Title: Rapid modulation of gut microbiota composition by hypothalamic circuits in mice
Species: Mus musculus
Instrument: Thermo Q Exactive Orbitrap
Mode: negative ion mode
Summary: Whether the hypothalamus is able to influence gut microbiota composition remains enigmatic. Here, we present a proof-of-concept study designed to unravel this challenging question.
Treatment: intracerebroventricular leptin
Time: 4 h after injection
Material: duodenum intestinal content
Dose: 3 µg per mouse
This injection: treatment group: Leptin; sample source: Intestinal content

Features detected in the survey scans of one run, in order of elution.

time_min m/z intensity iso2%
10.72 204.0671 6.8e4 -
10.72 132.9629 6.4e4 -
10.72 194.0502 6.2e4 -
10.72 85.0300 5.3e4 -
10.72 297.2436 5.1e4 -
10.72 162.0571 2.9e4 -
10.77 548.7652 9.3e5 -
10.77 466.8031 4.7e5 -
10.77 632.7294 3.7e5 -
10.77 550.7634 3.7e5 -
10.77 90.9806 3.5e5 -
10.77 418.1732 2.2e5 -
10.77 172.9867 2.1e5 -
10.77 718.6888 1.0e5 -
10.77 210.0707 1.0e5 -
10.77 280.9082 1.0e5 -
10.77 196.9477 8.1e4 -
10.77 364.8702 7.7e4 -
10.77 91.0220 7.1e4 -
10.77 131.0474 7.1e4 -
10.77 84.9697 4.7e4 -
10.83 170.9980 6.1e5 -
10.83 317.1256 2.8e5 -
10.83 174.1000 1.9e5 -
10.88 114.0573 7.5e5 -
10.88 134.0485 7.4e5 -
10.88 201.1252 7.2e5 -
10.88 224.0780 7.2e5 -
10.88 154.0587 6.7e5 -
10.88 399.2754 3.7e5 -
10.88 208.0831 3.1e5 -
10.88 120.0712 1.9e5 -
10.88 227.1407 1.3e5 -
10.88 150.0406 9.9e4 -
10.88 124.0415 8.9e4 -
10.88 227.0777 8.1e4 -
10.88 91.0186 7.4e4 -
10.88 184.0623 4.3e4 -
10.93 231.0990 3.8e5 -
10.93 248.0777 1.1e5 -
10.93 203.0834 8.9e4 -
10.93 288.1564 7.4e4 -
10.93 104.0363 7.1e4 -
10.98 191.9956 3.9e5 -
10.98 229.1560 2.7e5 -
10.98 139.0525 1.6e5 -
10.98 243.1714 1.3e5 -
10.98 92.0107 9.6e4 -
10.98 231.1353 9.4e4 -
10.98 325.2389 7.1e4 -
10.98 134.0009 6.9e4 -
10.98 226.0725 4.3e4 -
11.04 421.1755 2.4e5 -
11.04 213.1251 9.6e4 -
11.04 126.0322 9.2e4 -
11.04 202.1287 8.2e4 -
11.04 188.1131 7.1e4 -
11.09 196.0735 5.8e5 -
11.09 238.9787 4.7e5 -
11.09 244.1303 3.3e5 -
11.09 98.9499 1.9e5 -
11.09 359.1937 1.7e5 -
11.09 66.0098 1.0e5 -
11.09 124.9562 5.6e4 -
11.09 162.0241 5.1e4 -
11.14 375.1887 9.0e5 -
11.14 126.9372 8.1e5 -
11.14 357.1780 6.8e5 -
11.14 332.1465 6.5e5 -
11.14 128.9343 5.6e5 -
11.14 140.9873 5.0e5 -
11.14 432.2106 4.4e5 -
11.14 254.9816 3.7e5 -
11.14 192.0345 3.7e5 -
11.14 187.9426 3.5e5 -
11.14 327.1674 3.5e5 -
11.14 245.0337 3.3e5 -
11.14 202.0131 3.3e5 -
11.14 514.2832 3.1e5 -
11.14 185.0940 2.9e5 -
11.14 232.9315 2.7e5 -
11.14 373.1731 2.7e5 -
11.14 190.0189 2.7e5 -
11.14 165.0419 2.4e5 -
11.14 402.1996 2.2e5 -
11.14 177.0413 2.1e5 -
11.14 372.1893 2.1e5 -
11.14 359.1575 2.0e5 -
11.14 154.9998 2.0e5 -
11.14 286.1409 1.9e5 -
11.14 191.0206 1.8e5 -
11.14 315.1677 1.7e5 -
11.14 189.0889 1.7e5 -
11.14 145.0518 1.6e5 -
11.14 229.9374 1.6e5 -
11.14 177.0350 1.5e5 -
11.14 203.9372 1.4e5 -
11.14 446.2254 1.4e5 -
11.14 602.2793 1.4e5 -
11.14 112.0417 1.4e5 -
11.14 237.0619 1.4e5 -
11.14 499.2520 1.2e5 -
11.14 172.9587 1.2e5 -
11.14 558.2906 1.2e5 -
11.14 430.2315 1.1e5 -
11.14 294.0287 1.1e5 -
11.14 233.9304 1.1e5 -
11.14 443.2273 1.0e5 -
11.14 130.9312 9.4e4 -
11.14 387.1887 8.4e4 -
11.14 142.9997 8.3e4 -
11.14 72.9933 7.9e4 -
11.14 444.2100 7.0e4 -
11.20 320.0923 7.6e5 -
11.20 195.0517 7.4e5 -
11.20 237.0885 6.6e5 -
11.20 725.3605 6.4e5 -
11.20 120.0565 5.8e5 -
11.20 433.1944 5.1e5 -
11.20 122.0594 4.7e5 -
11.20 260.1250 4.5e5 -
11.20 414.1997 4.3e5 -
11.20 119.0493 2.9e5 -
11.20 173.0100 2.7e5 -
11.20 404.1577 2.4e5 -
11.20 416.2151 2.2e5 -
11.20 215.1404 1.8e5 -
11.20 287.1359 1.7e5 -
11.20 90.9926 1.6e5 -
11.20 243.0182 1.0e5 -
11.20 249.9421 9.3e4 -
11.20 135.9722 8.2e4 -
11.20 316.1516 7.5e4 -
11.20 156.0676 7.2e4 -
11.20 96.0100 7.2e4 -
11.20 267.9527 5.5e4 -
11.20 255.0099 3.4e4 -
11.25 214.0243 2.6e5 -
11.25 144.0678 1.7e5 -
11.25 358.1732 1.1e5 -
11.30 346.1621 5.9e5 -
11.30 387.1146 5.7e5 -
11.30 90.9812 3.9e5 -
11.30 453.2857 8.7e4 -
11.30 457.2415 6.8e4 -
11.30 544.2735 6.6e4 -
11.30 94.0122 4.5e4 -
11.30 469.2412 4.2e4 -
11.30 295.2279 4.1e4 -
11.35 135.0324 8.5e5 -
11.35 68.9958 3.3e5 -
11.35 434.1690 1.7e5 -
11.35 230.1148 1.6e5 -
11.35 91.0126 9.0e4 -
11.35 318.1313 8.7e4 -
11.35 91.0290 8.5e4 -
11.40 221.0606 9.6e5 -
11.40 187.1096 9.2e5 -
11.40 388.1837 8.6e5 -
11.40 288.1199 7.7e5 -
11.40 361.1730 6.7e5 -
11.40 201.0081 6.0e5 -
11.40 146.0465 5.3e5 -
11.40 90.9808 3.8e5 -
11.40 182.9978 2.7e5 -
11.40 156.9918 2.6e5 -
11.40 178.9737 1.8e5 -
11.40 460.2053 1.7e5 -
11.40 308.0986 1.4e5 -
11.40 134.8665 1.2e5 -
11.40 140.0365 5.4e4 -
11.46 245.9843 3.6e5 -
11.46 86.0001 2.9e5 -
11.46 389.1677 2.4e5 -
11.46 142.0521 2.2e5 -
11.46 132.8691 2.0e5 -
11.46 273.0199 1.6e5 -
11.46 146.9672 1.5e5 -
11.46 169.0515 1.1e5 -
11.46 126.0210 5.4e4 -
11.46 125.0005 5.4e4 -
11.51 82.9725 7.1e5 -
11.51 171.0785 2.5e5 -
11.57 186.0391 3.7e5 -
11.57 91.0280 3.4e5 -
11.57 267.0983 1.5e5 -
11.62 792.8626 7.4e5 -
11.62 102.9579 5.9e5 -
11.62 157.0129 4.3e5 -
11.62 690.8810 3.5e5 -
11.62 622.8929 2.9e5 -
11.62 262.9758 2.0e5 -
11.62 398.9511 1.8e5 -
11.62 466.9385 1.7e5 -
11.62 534.9248 1.5e5 -
11.62 62.2413 1.5e5 -
11.62 657.3870 1.2e5 -
11.62 79.2388 9.2e4 -
11.62 246.9601 8.6e4 -
11.67 135.0326 8.0e5 -
11.67 112.9814 5.6e5 -
11.67 346.0560 5.1e5 -
11.67 860.8507 3.1e5 -
11.67 180.9656 3.0e5 -
11.67 112.9935 2.8e5 -
11.67 414.0434 2.8e5 -
11.67 112.9560 2.1e5 -
11.67 482.0300 2.0e5 -
11.67 330.9635 2.0e5 -
11.67 238.9320 1.7e5 -
11.67 84.9912 1.0e5 -
11.67 250.9759 7.5e4 -
11.67 194.9894 7.2e4 -
11.67 240.9290 6.3e4 -
11.73 387.1147 2.3e5 -
11.73 374.9070 6.9e4 -
11.78 158.0582 3.5e5 -
11.78 197.9638 8.0e4 -
11.83 323.0288 8.7e5 -
11.83 127.0526 3.7e5 -
11.83 391.0162 2.6e5 -
11.83 146.0601 1.6e5 -
11.83 182.9970 9.7e4 -
11.83 113.0006 9.0e4 -
11.83 208.0548 3.5e4 -
11.89 261.0226 7.9e4 -
11.89 429.2106 4.1e4 -
11.94 74.0249 8.5e5 -
11.94 129.9770 6.8e5 -
11.94 193.0361 4.8e5 -
11.94 257.0758 1.3e5 -
11.94 372.1890 1.1e5 -
11.94 325.2387 6.0e4 -
11.99 189.0136 5.1e5 -
11.99 91.0274 3.9e5 -
11.99 226.0396 3.8e5 -
11.99 267.0208 2.0e5 -
11.99 164.0399 1.4e5 -
11.99 229.0055 7.0e4 -
11.99 177.0414 5.8e4 -
11.99 269.0880 5.0e4 -
12.05 113.0370 8.1e5 -
12.05 201.0888 7.0e5 -
12.05 217.0834 6.6e5 -
12.05 114.0209 3.6e5 -
12.05 105.0398 3.3e5 -
12.05 358.1734 2.2e5 -
12.05 465.2829 1.7e5 -
12.05 176.0308 1.4e5 -
12.05 240.0107 1.3e5 -
12.05 182.9978 1.3e5 -
12.05 173.0101 1.0e5 -
12.05 345.1782 9.8e4 -
12.05 119.0362 9.2e4 -
12.05 171.0422 9.0e4 -
12.05 331.1627 8.5e4 -
12.05 228.0993 8.1e4 -
12.05 308.0989 8.0e4 -
12.05 77.0287 5.6e4 -
12.05 281.2487 3.1e4 -
12.10 200.0185 6.7e5 -
12.10 115.0050 4.4e5 -
12.10 131.0363 3.4e5 -
12.10 287.0495 3.1e5 -
12.10 71.0139 2.4e5 -
12.10 188.9825 2.0e5 -
12.10 217.0082 2.0e5 -
12.10 275.0883 1.3e5 -
12.10 238.9941 9.4e4 -
12.10 92.0107 8.4e4 -
12.10 400.1843 5.0e4 -
12.10 174.0999 4.9e4 -
12.10 239.0777 3.9e4 -
12.10 373.1733 3.7e4 -
12.10 311.2226 3.2e4 -
12.16 207.0450 5.3e5 -
12.16 135.0323 5.3e5 -
12.16 361.1731 3.8e5 -
12.16 222.0000 1.9e5 -
12.16 432.2103 9.1e4 -
12.16 289.9869 8.9e4 -
12.16 82.9546 8.6e4 -
12.16 302.1359 8.0e4 -
12.16 90.9872 6.6e4 -
12.16 144.0466 6.0e4 -
12.16 191.0206 5.5e4 -
12.16 229.0832 5.4e4 -
12.16 205.0359 2.7e4 -
12.21 347.1576 4.1e5 -
12.21 566.2772 3.9e5 -
12.21 182.9862 2.7e5 -
12.21 242.1149 1.5e5 -
12.21 475.2160 7.3e4 -
12.21 135.9722 7.3e4 -
12.21 345.1418 6.4e4 -
12.21 516.1880 5.3e4 -
12.21 237.0619 4.5e4 -
12.21 155.0474 3.5e4 -
12.21 173.0830 2.8e4 -
12.21 164.0295 2.6e4 -
12.26 359.1686 7.7e5 -
12.26 216.0994 5.2e5 -
12.26 140.9874 4.0e5 -
12.26 290.1356 3.3e5 -
12.26 172.9588 1.7e5 -
12.26 418.1947 1.6e5 -
12.26 214.0491 1.5e5 -
12.26 374.1686 1.4e5 -
12.26 83.0256 1.4e5 -
12.26 401.2915 8.6e4 -
12.26 388.1841 7.5e4 -
12.26 125.0369 7.2e4 -
12.26 174.0029 5.4e4 -
12.26 126.0210 5.2e4 -
12.26 84.0097 5.0e4 -
12.26 174.9566 4.8e4 -
12.26 304.2362 4.1e4 -
12.26 91.0346 3.4e4 -
12.32 274.1043 8.9e4 -
12.32 318.1307 7.5e4 -
12.32 229.0126 5.2e4 -
12.32 475.1622 5.1e4 -
12.37 247.0937 7.8e5 -
12.37 202.0842 7.2e5 -
12.37 317.1467 4.6e5 -
12.37 68.9958 3.6e5 -
12.37 435.1197 1.7e5 -
12.37 380.1427 1.4e5 -
12.37 242.0522 1.1e5 -
12.37 273.1203 8.1e4 -
12.37 142.9829 7.9e4 -
12.37 114.0573 7.9e4 -
12.37 138.0321 4.7e4 -
12.37 423.2367 4.6e4 -
12.37 98.9498 4.6e4 -
12.37 445.2051 4.3e4 -
12.37 258.9157 3.9e4 -
12.37 126.9063 3.8e4 -
12.37 343.1624 2.9e4 -
12.37 187.0733 2.4e4 -
12.42 188.9825 1.8e5 -
12.42 436.1511 7.6e4 -
12.42 208.9350 5.0e4 -
12.42 391.1838 3.5e4 -
12.42 119.9483 3.4e4 -
12.48 91.0272 3.9e5 -
12.48 238.0685 3.6e5 -
12.48 243.0599 1.4e5 -
12.48 226.9969 6.6e4 -
12.48 313.0986 4.4e4 -
12.48 181.0377 3.8e4 -
12.48 82.9467 3.4e4 -
12.48 69.0095 3.3e4 -
12.48 143.0726 3.0e4 -
12.53 331.1261 3.4e5 -
12.53 404.1790 2.8e5 -
12.53 300.0490 2.0e5 -
12.53 182.9827 1.3e5 -
12.53 642.2866 1.2e5 -
12.53 159.0674 5.8e4 -
12.53 287.1361 4.1e4 -
12.53 176.0395 4.0e4 -
12.59 242.0762 5.5e5 -
12.59 233.0782 3.3e5 -
12.59 134.0009 5.7e4 -
12.59 103.0048 3.9e4 -
12.59 132.0679 3.6e4 -
12.59 329.1473 3.5e4 -
12.64 203.0681 2.5e5 -
12.64 303.1310 2.5e5 -
12.64 304.1149 2.2e5 -
12.64 308.0916 1.1e5 -
12.64 154.9998 8.8e4 -
12.64 496.3248 7.5e4 -
12.64 109.0420 6.3e4 -
12.64 135.0519 4.4e4 -
12.64 178.9782 3.4e4 -
12.70 490.2149 1.2e5 -
12.70 135.0197 9.9e4 -
12.70 349.1190 5.9e4 -
12.75 451.2674 6.5e5 -
12.75 282.0359 6.0e5 -
12.75 246.1096 4.9e5 -
12.75 514.2628 1.9e5 -
12.75 303.0129 1.2e5 -
12.75 91.0142 1.2e5 -
12.75 487.2155 9.8e4 -
12.75 140.0129 9.6e4 -
12.75 350.0233 7.9e4 -
12.75 144.9930 5.4e4 -
12.75 94.0122 5.3e4 -
12.75 267.9526 4.5e4 -
12.75 166.0156 3.4e4 -
12.81 232.0941 9.0e5 -
12.81 312.1088 6.4e5 -
12.81 276.1200 3.8e5 -
12.81 401.0444 1.8e5 -
12.81 187.9426 1.6e5 -
12.81 505.2260 1.5e5 -
12.81 339.1162 1.1e5 -
